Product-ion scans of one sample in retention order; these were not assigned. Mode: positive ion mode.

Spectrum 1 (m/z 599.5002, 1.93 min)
59.0621 13.5;
195.0337 5.0;
319.1973 65.8;
337.2093 12.6;
599.4935 100.0

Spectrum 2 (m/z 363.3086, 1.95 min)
57.0752 5.5;
59.0648 7.9;
89.0667 15.2;
116.9699 8.7;
133.0850 13.2;
151.0959 14.4;
195.1236 48.1;
198.9775 4.1;
303.2162 68.4;
321.2234 7.9;
321.2378 7.9;
345.2814 5.5;
346.0213 5.5;
363.3064 100.0

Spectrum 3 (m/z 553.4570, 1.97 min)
59.0633 29.1;
119.0884 1.5;
195.0379 11.0;
236.1543 1.7;
296.2432 3.5;
339.3006 3.7;
371.2401 5.2;
485.2723 3.0;
491.3116 1.5;
500.3862 3.0;
517.4512 15.3;
522.3524 6.2;
535.4306 9.4;
536.4025 17.2;
553.4579 100.0

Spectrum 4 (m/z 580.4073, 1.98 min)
184.0737 10.3;
504.3468 6.6;
522.3553 100.0;
580.4058 10.3

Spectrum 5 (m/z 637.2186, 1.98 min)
59.0623 12.6;
184.0731 1.8;
184.0821 0.7;
185.0733 1.2;
217.0156 1.3;
325.2113 1.0;
443.2513 2.0;
443.3110 0.7;
443.3216 1.2;
522.3556 6.6;
532.3362 1.2;
577.3771 1.3;
577.3931 1.6;
601.4137 0.9;
637.2194 100.0

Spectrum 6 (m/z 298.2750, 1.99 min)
83.0864 1.3;
118.9225 0.7;
195.0312 1.9;
196.9185 3.8;
242.1941 2.1;
256.9704 11.5;
263.1569 5.6;
263.2404 6.7;
281.1406 4.6;
281.2660 2.3;
298.2791 100.0

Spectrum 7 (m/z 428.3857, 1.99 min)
59.0621 48.5;
71.0852 3.6;
86.0298 2.6;
89.0574 2.4;
100.1155 2.1;
121.0649 6.3;
165.0901 6.9;
271.1537 37.4;
347.3249 9.3;
365.3365 4.1;
375.3046 4.1;
375.3257 5.5;
383.2162 2.8;
393.3334 14.8;
411.2869 4.3;
411.3102 21.0;
411.3282 23.2;
428.3803 100.0

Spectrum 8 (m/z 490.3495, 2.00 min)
59.0628 19.3;
195.0372 1.3;
437.3354 3.0;
473.3703 4.7;
488.8003 3.2;
490.3539 100.0

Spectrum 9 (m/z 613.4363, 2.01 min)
279.2314 3.5;
560.4789 10.4;
578.4875 83.1;
596.4955 8.7;
613.4441 100.0

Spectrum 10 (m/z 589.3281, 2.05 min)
59.0621 10.3;
195.0332 0.7;
201.0450 2.0;
309.1994 1.0;
339.2463 0.7;
395.0686 4.4;
445.2635 0.7;
504.3464 1.4;
529.3254 0.8;
531.2739 1.3;
553.4288 0.5;
554.4375 0.5;
571.4457 2.1;
572.3452 0.5;
572.4323 0.5;
572.4631 1.6;
587.4264 0.7;
589.3265 100.0

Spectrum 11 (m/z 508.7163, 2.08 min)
104.1090 56.4;
137.1384 10.8;
184.0713 100.0;
251.1990 43.8;
455.3557 59.0;
473.3558 80.1

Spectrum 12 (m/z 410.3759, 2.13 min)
59.0626 50.7;
149.0231 16.5;
261.1507 2.2;
393.2299 5.4;
410.3744 100.0

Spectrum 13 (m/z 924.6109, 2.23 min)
195.1231 29.8;
377.3279 58.0;
394.3520 100.0

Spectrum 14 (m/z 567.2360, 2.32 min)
59.0634 31.5;
195.0349 2.9;
291.1647 3.8;
319.2246 3.1;
466.3332 4.5;
507.1664 3.9;
507.2599 4.4;
507.3320 3.2;
509.2007 2.2;
509.2995 2.8;
509.3697 6.8;
522.4194 2.2;
532.4357 12.0;
549.3737 3.9;
549.4185 3.5;
549.4515 6.6;
550.4538 9.4;
567.2385 100.0

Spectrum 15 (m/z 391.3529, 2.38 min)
59.0626 52.4;
81.0724 2.6;
116.9692 4.0;
117.9711 3.0;
121.0386 3.8;
149.0234 46.1;
151.1454 3.1;
167.0327 9.4;
177.0942 6.1;
195.0352 9.0;
196.0414 8.0;
197.0429 8.8;
261.1376 2.8;
269.0387 3.7;
279.1585 5.7;
279.2278 2.9;
330.9600 6.2;
391.3551 100.0

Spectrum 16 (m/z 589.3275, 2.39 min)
59.0626 14.2;
395.0730 0.7;
531.2749 1.2;
589.3274 100.0

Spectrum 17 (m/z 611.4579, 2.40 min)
278.2197 4.9;
279.2321 20.2;
280.2363 16.7;
295.1944 16.6;
355.2209 4.2;
390.3462 6.7;
403.3543 4.3;
404.3616 17.6;
540.4517 4.1;
551.2394 4.5;
551.4379 17.3;
558.4609 37.8;
575.4685 4.0;
576.4725 100.0;
594.4822 87.9

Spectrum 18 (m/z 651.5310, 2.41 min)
59.0627 11.1;
184.0740 10.9;
185.0762 1.9;
395.0750 2.1;
421.3753 0.9;
457.3353 2.2;
489.2216 2.2;
593.4348 0.9;
593.4778 3.7;
593.5173 0.9;
606.1653 1.6;
607.4774 0.7;
615.5185 0.7;
616.4940 0.9;
633.4386 0.9;
633.4702 0.7;
649.3851 2.0;
651.5323 100.0

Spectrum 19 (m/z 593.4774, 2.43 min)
195.0361 5.5;
195.1192 2.5;
277.2150 3.5;
279.2294 3.7;
373.3393 2.7;
389.3458 3.0;
390.3452 3.5;
391.3586 3.9;
403.3584 9.3;
535.3558 2.8;
539.4510 4.9;
540.4429 3.4;
557.4523 14.9;
558.4597 30.7;
575.4674 27.3;
576.4686 15.0;
576.5057 2.9;
593.4720 100.0

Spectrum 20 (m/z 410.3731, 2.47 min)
59.0631 61.7;
113.1321 4.0;
115.0748 6.4;
149.0240 62.6;
167.0328 11.6;
217.0167 4.1;
239.1530 3.7;
261.1524 3.4;
279.1622 6.6;
328.2277 3.1;
351.1965 2.6;
352.3226 3.2;
369.1815 2.7;
393.2253 32.7;
393.3024 10.4;
393.3339 8.7;
410.3719 100.0

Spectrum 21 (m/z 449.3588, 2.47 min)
59.0645 8.6;
116.9675 4.8;
195.0368 36.9;
196.0408 7.1;
279.1042 2.1;
305.2461 2.2;
329.2001 4.6;
345.2234 4.7;
367.3398 4.9;
403.3572 3.8;
413.3391 14.6;
431.3539 48.1;
449.3625 100.0

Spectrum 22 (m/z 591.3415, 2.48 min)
59.0628 15.0;
279.2350 1.0;
280.2350 0.9;
311.2171 2.0;
311.2321 1.3;
339.2462 4.8;
403.3550 0.8;
427.0117 0.9;
533.3482 11.5;
533.3711 2.7;
537.4362 0.9;
555.4374 2.1;
556.4415 3.8;
556.4675 1.8;
573.4440 1.4;
573.4688 1.8;
574.4522 14.2;
591.3384 100.0

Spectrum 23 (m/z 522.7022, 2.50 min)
104.1068 28.9;
124.9997 5.2;
184.0730 100.0;
328.3232 8.6;
404.2122 9.8;
405.3659 4.5;
459.2207 6.7;
477.2393 7.8;
504.3438 42.6;
504.4190 11.6

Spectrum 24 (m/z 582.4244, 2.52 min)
184.0738 12.3;
506.3616 6.6;
524.3727 100.0;
582.4251 10.2

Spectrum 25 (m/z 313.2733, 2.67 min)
57.0320 1.9;
57.0730 4.7;
59.0658 2.2;
91.0559 20.3;
97.1029 2.5;
109.1020 1.6;
149.0224 29.5;
205.0877 7.0;
239.2402 3.6;
268.2002 2.5;
295.2052 1.8;
295.2197 4.4;
313.2758 100.0

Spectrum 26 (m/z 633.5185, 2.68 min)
59.0623 20.6;
119.0841 1.3;
195.0372 1.7;
308.1228 0.9;
335.1880 1.9;
337.2133 1.9;
353.1974 7.4;
355.2179 6.0;
373.2243 2.0;
487.2843 0.8;
534.2853 1.5;
571.3060 0.9;
573.4585 1.2;
597.4454 0.9;
615.4188 2.9;
616.4899 1.0;
633.5188 100.0

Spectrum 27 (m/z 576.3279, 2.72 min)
119.0861 27.8;
133.0636 5.4;
263.1284 13.3;
397.1969 17.1;
404.3592 4.3;
411.1846 10.5;
531.2747 100.0;
558.4670 13.2;
576.3331 66.7

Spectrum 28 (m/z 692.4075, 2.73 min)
119.0854 9.2;
295.1263 4.7;
545.2577 10.0;
563.2673 15.6;
675.3922 100.0;
692.4157 66.7

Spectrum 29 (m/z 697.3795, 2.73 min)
59.0627 8.8;
525.1824 7.3;
581.2433 31.8;
637.3047 100.0;
638.3077 4.9

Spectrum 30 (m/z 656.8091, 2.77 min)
526.1830 4.3;
527.1881 9.3;
581.2396 11.6;
582.2444 9.1;
583.2506 39.6;
584.2554 4.2;
637.3056 35.2;
639.3126 100.0;
640.3143 14.0;
656.8118 7.0

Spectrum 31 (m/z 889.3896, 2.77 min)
59.0624 6.6;
195.0358 26.7;
253.0896 100.0;
695.3542 29.6;
889.3853 28.7

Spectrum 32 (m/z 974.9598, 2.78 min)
581.2411 18.6;
637.3065 100.0;
638.3100 11.1;
639.3094 6.3;
654.3361 19.1;
659.2883 73.3;
974.9636 67.8

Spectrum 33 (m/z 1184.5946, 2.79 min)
397.2001 7.6;
531.2730 100.0;
548.3053 10.8;
637.3044 12.8;
853.3174 5.2;
854.3194 7.9;
1184.5964 49.8

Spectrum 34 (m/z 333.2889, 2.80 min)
57.0714 4.6;
71.0867 9.0;
95.0852 6.3;
139.1215 6.1;
239.2357 10.8;
240.2395 10.2;
241.2449 19.2;
313.2777 7.6;
315.2832 100.0;
316.1169 4.1;
333.2876 25.4

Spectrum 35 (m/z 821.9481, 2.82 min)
581.2413 14.3;
637.3082 94.5;
638.3138 4.1;
654.3322 23.6;
656.8140 34.4;
659.2861 100.0;
660.2998 5.5;
762.4864 6.7;
821.9412 8.0

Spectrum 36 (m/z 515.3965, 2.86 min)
181.1575 6.6;
184.9948 11.9;
199.1691 11.5;
200.1705 10.2;
217.1751 7.8;
218.1900 10.4;
223.0463 8.1;
231.1409 14.0;
295.1934 14.7;
313.2052 6.0;
313.2773 9.7;
350.2607 61.3;
353.2619 63.7;
361.2013 11.5;
387.2346 15.3;
455.2209 22.1;
455.2461 12.6;
515.4001 100.0

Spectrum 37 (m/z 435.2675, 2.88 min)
104.9925 11.1;
301.2103 8.9;
353.2674 100.0;
375.2460 22.1;
435.2697 26.5

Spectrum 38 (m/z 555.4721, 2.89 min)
59.0626 26.5;
223.0626 3.6;
223.0796 3.2;
224.0638 3.4;
267.0009 3.0;
282.0560 2.7;
355.0701 3.4;
356.0710 14.2;
361.2319 2.4;
361.3003 4.3;
371.1049 3.1;
372.1053 17.1;
377.2025 4.2;
451.2326 23.3;
497.2817 11.6;
538.1583 2.2;
538.4219 2.2;
555.4738 100.0

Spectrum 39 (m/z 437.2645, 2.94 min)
59.0624 71.1;
59.0734 9.0;
104.9962 8.2;
195.0400 11.2;
256.9612 27.0;
256.9783 4.3;
375.2458 10.4;
375.2541 23.4;
402.3342 16.1;
402.3632 21.5;
420.3470 22.0;
437.2643 100.0

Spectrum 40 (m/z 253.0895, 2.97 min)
59.0631 36.5;
116.9685 57.9;
134.9790 6.2;
195.0370 100.0;
253.0928 10.6

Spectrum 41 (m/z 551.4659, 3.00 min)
116.9666 7.8;
184.0757 5.8;
195.0366 100.0;
413.3206 5.0;
417.3678 5.5;
431.2470 5.9;
497.4201 7.7;
515.4464 21.8;
533.3779 6.9;
533.4521 44.1;
534.2960 7.5;
551.4636 45.1

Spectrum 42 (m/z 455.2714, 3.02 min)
321.2094 100.0;
335.2217 4.4;
339.2190 11.1;
395.2501 32.5;
455.2690 77.8

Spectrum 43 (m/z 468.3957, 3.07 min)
89.0623 7.7;
133.0867 11.0;
151.1135 5.4;
177.1192 10.3;
249.2586 13.8;
283.1768 47.3;
295.3288 8.3;
296.3168 6.5;
296.3278 6.7;
394.3029 5.8;
405.3773 31.6;
408.3231 5.9;
415.3596 100.0;
425.3080 12.0;
433.3695 97.2;
450.3469 4.1;
451.3748 45.1;
468.3933 41.5

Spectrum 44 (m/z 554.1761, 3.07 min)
73.0494 4.2;
207.0310 10.0;
223.0623 29.7;
267.0009 19.2;
281.0498 23.6;
297.0842 6.7;
355.0684 65.1;
371.1020 100.0;
445.1204 6.2;
519.1324 7.7;
537.1486 7.5;
554.1761 17.0

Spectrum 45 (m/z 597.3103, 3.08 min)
59.0630 15.3;
171.0994 2.5;
245.2242 5.1;
263.2365 10.6;
279.2357 3.4;
281.2466 24.9;
299.2620 8.7;
317.2675 10.3;
419.3833 6.1;
544.4844 15.0;
561.4844 10.5;
561.5079 3.9;
562.4909 56.2;
579.5031 28.6;
580.5047 18.5;
595.5483 2.4;
597.3104 100.0

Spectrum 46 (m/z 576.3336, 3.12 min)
119.0853 33.0;
133.0657 4.2;
263.1307 9.2;
397.2058 9.9;
531.2735 100.0;
558.4600 10.9;
576.3303 39.7

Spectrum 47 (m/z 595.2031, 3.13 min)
59.0624 12.1;
401.1926 17.4;
405.3757 6.9;
406.3746 8.7;
419.3856 5.0;
436.3507 6.3;
524.4513 18.9;
541.4753 4.0;
542.4684 16.0;
559.4718 19.3;
559.4886 7.2;
560.4781 100.0;
577.4781 16.4;
578.4894 33.3;
595.2077 33.4

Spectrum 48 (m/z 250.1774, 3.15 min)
101.0601 10.9;
131.0677 12.4;
171.1401 7.1;
204.1928 7.8;
215.1085 8.0;
232.1289 8.3;
233.1590 4.1;
250.1808 100.0

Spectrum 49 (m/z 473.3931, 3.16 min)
59.0633 26.2;
88.0759 54.8;
116.9670 12.0;
195.0361 100.0;
237.0844 36.0;
244.1900 7.0;
279.0948 65.1;
473.3939 99.4

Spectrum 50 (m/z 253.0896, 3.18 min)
59.0625 43.8;
116.9680 75.7;
134.9782 6.4;
195.0367 100.0;
253.0922 12.3

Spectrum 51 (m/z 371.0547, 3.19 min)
59.0636 22.4;
116.9679 21.1;
118.9800 3.6;
134.9779 3.3;
195.0367 68.8;
232.9823 7.5;
267.0034 4.0;
268.2624 4.0;
268.9378 4.0;
310.9984 17.0;
329.0038 18.6;
353.0383 12.3;
371.0562 100.0

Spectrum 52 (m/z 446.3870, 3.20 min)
59.0619 92.9;
60.0649 47.8;
95.0871 6.9;
263.2411 28.8;
265.2473 17.4;
281.2505 47.7;
299.2671 36.9;
309.2133 100.0;
327.2237 19.3;
342.0129 13.1;
411.4090 21.6;
429.2569 14.7

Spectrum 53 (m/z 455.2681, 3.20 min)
261.1057 5.0;
321.2125 100.0;
339.2227 29.3;
395.2432 21.6;
455.2704 54.9

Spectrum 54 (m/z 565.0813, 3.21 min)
116.9683 4.4;
195.0343 25.0;
310.9949 5.0;
329.0042 16.5;
371.0541 100.0;
565.0784 11.7

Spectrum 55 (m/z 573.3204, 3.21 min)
119.0862 8.9;
133.1033 8.8;
161.1309 38.1;
195.0396 19.5;
217.0172 88.8;
263.1266 4.1;
305.1685 7.3;
379.2832 14.7;
397.1962 5.1;
411.0441 5.2;
520.4769 4.4;
555.4512 10.5;
556.4604 19.6;
571.5887 4.6;
573.3131 100.0

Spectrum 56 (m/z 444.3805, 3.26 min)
59.0621 64.3;
100.1131 10.8;
250.1765 4.1;
309.2075 8.6;
310.2133 28.5;
311.2965 3.4;
323.2285 18.3;
324.2302 59.7;
328.2240 4.8;
341.2333 3.3;
342.2407 15.4;
383.2418 3.9;
384.2541 19.8;
444.3803 100.0

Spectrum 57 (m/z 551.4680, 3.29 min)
195.0368 17.2;
265.2165 6.4;
279.2333 10.0;
389.3514 4.1;
413.3232 14.3;
417.3406 4.2;
431.1689 4.3;
471.3623 12.3;
491.2015 4.6;
491.2343 8.0;
497.4146 4.6;
497.4464 19.1;
515.4424 23.0;
533.4565 100.0;
534.3099 4.8;
551.4614 87.8

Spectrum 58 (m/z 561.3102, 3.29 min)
217.0176 100.0;
367.2805 11.2;
561.3129 27.9

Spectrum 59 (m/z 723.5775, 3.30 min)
367.2836 49.2;
379.2811 100.0;
723.5817 12.2

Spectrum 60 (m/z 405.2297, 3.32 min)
57.0748 1.6;
59.0634 3.7;
95.0846 3.0;
116.9701 5.9;
133.1015 2.4;
175.1413 2.1;
176.1542 3.4;
182.1689 1.4;
195.0344 4.7;
229.2010 3.9;
263.2643 3.4;
323.2296 17.1;
327.2873 2.8;
341.2255 1.9;
345.2194 6.3;
388.2856 2.0;
388.3259 3.1;
405.2299 100.0

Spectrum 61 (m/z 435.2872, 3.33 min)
57.0727 1.2;
109.0049 5.0;
116.9697 0.9;
121.1010 0.9;
127.0175 17.7;
165.0321 17.1;
183.0386 7.6;
195.0277 2.2;
195.0381 8.4;
314.9872 4.2;
353.2797 1.5;
367.2762 7.6;
375.2343 3.1;
400.3390 6.4;
417.3535 4.9;
435.2834 100.0

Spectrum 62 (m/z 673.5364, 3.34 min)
329.2441 100.0;
367.2831 19.9;
389.2671 8.3;
560.0606 6.5;
673.5338 62.7

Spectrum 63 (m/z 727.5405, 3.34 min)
309.2088 14.0;
323.2264 15.5;
383.2506 8.9;
443.2719 22.5;
607.4918 17.0;
667.5151 100.0;
727.5487 12.9

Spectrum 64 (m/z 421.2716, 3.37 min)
59.0639 5.0;
113.0014 18.0;
169.0260 89.6;
256.9651 3.9;
257.0024 4.3;
309.2112 3.7;
314.0008 8.1;
326.0422 6.0;
338.9691 9.4;
403.3660 5.6;
421.2704 100.0

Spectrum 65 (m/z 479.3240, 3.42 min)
59.0627 55.0;
195.0299 2.9;
314.9799 5.4;
479.3225 100.0

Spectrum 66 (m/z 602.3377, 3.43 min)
81.0195 12.7;
164.1064 6.0;
178.1165 6.3;
192.1316 6.5;
195.0349 4.4;
206.1517 4.5;
217.0181 100.0;
221.1783 58.2;
222.1787 7.0;
250.1786 59.2;
266.1743 34.1;
362.2962 20.9;
408.3059 67.5;
408.3214 27.6;
585.2630 15.1

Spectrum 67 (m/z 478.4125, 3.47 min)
100.1124 12.0;
116.9700 22.5;
195.0343 100.0;
281.0618 9.8;
314.9811 6.9;
341.3143 14.4;
418.3564 8.0;
443.2164 12.3;
443.3219 34.3;
443.3516 8.2;
460.3749 27.9;
461.3704 21.0;
478.4057 40.6;
478.4193 74.0

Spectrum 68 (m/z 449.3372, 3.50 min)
59.0624 100.0;
195.0383 6.8;
267.2616 5.2;
356.0907 4.2;
367.2787 13.9;
413.3313 7.7;
414.3268 24.4;
414.3413 11.9;
431.3204 5.2;
432.3419 19.3;
449.3365 94.2

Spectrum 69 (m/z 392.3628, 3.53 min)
59.0625 71.0;
71.0869 5.2;
149.0234 100.0;
150.0273 46.7;
163.0750 5.8;
167.0342 15.4;
168.0379 4.6;
256.2622 8.6;
271.9470 4.9;
357.2953 5.8;
392.3662 45.2

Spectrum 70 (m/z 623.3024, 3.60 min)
59.0629 10.9;
184.0738 0.6;
195.0287 2.5;
195.0411 0.7;
371.0559 14.6;
382.2969 2.1;
405.2218 0.6;
429.1023 2.0;
429.2422 1.3;
429.3366 1.3;
487.2354 1.4;
519.2339 1.8;
561.2650 4.6;
563.2202 1.4;
563.3514 2.2;
565.0864 1.5;
588.5140 3.3;
623.2994 100.0

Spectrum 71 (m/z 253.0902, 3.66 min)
59.0629 43.6;
116.9683 65.6;
134.9786 5.6;
195.0364 100.0;
253.0908 11.5

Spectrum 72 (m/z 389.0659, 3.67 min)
116.9679 25.3;
195.0368 100.0;
371.0541 21.2;
389.0655 7.2

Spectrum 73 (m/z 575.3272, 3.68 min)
217.0178 100.0;
381.3003 11.8;
575.3264 27.0

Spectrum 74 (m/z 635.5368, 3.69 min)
59.0612 13.5;
195.0357 6.2;
217.0117 1.3;
250.1734 3.5;
381.3108 20.1;
441.3498 7.5;
519.2722 10.2;
555.2438 2.1;
555.2703 6.3;
575.3041 12.9;
600.4197 4.4;
635.5381 100.0

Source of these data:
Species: Homo sapiens
Method: positive mode QTOF
Clinical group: healthy control
Material: fasted plasma
Project: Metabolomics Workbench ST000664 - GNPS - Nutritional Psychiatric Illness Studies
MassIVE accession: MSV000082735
